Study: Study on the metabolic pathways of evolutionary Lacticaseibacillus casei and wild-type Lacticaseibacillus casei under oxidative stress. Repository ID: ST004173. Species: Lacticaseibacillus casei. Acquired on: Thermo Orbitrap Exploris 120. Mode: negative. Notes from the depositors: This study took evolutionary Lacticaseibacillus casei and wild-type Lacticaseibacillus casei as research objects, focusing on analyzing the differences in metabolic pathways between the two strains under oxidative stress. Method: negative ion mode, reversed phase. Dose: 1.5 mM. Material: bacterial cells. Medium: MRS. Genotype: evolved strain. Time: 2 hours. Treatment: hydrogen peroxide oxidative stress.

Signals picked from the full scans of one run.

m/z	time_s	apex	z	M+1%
113.0244	452	7.6e5	1	6
87.0087	452	1.8e6	-	-
88.0040	453	5.6e5	-	-
129.0557	453	4.5e5	-	-
119.0350	454	4.6e5	-	-
163.8974	454	6.9e5	-	-
257.8192	454	4.6e5	-	-
129.0557	455	4.8e5	-	-
119.9075	455	6.9e5	-	-
75.0087	455	2.2e6	-	-
87.0088	456	1.9e6	-	-
129.9364	456	5.8e5	-	-
173.9263	456	5.8e5	-	-
127.8702	456	5.7e5	-	-
131.0350	456	4.6e5	-	-
75.0087	457	2.4e6	-	-
117.0194	457	8.5e5	-	-
75.0088	459	2.5e6	-	-
87.0087	459	2.1e6	-	-
129.0558	459	5.6e5	-	-
131.0350	460	4.8e5	-	-
88.0040	460	4.8e5	-	-
96.9696	461	1.2e6	-	-
127.8703	462	6.7e5	-	-
101.0244	463	1.8e6	-	-
75.0087	463	2.6e6	-	-
96.9601	463	1.1e6	-	-
131.0350	464	4.9e5	-	-
114.9341	464	5.9e5	-	-
119.9076	465	4.7e5	-	-
117.0193	465	7.6e5	-	-
125.8732	467	1.3e6	-	-
87.0087	467	2.4e6	-	-
91.0036	468	1.3e6	-	-
131.0350	468	4.7e5	-	-
129.0193	469	6.4e5	-	-
87.0087	469	2.5e6	-	-
96.9696	470	1.2e6	-	-
96.9601	471	1.7e6	-	-
96.9696	471	1.1e6	-	-
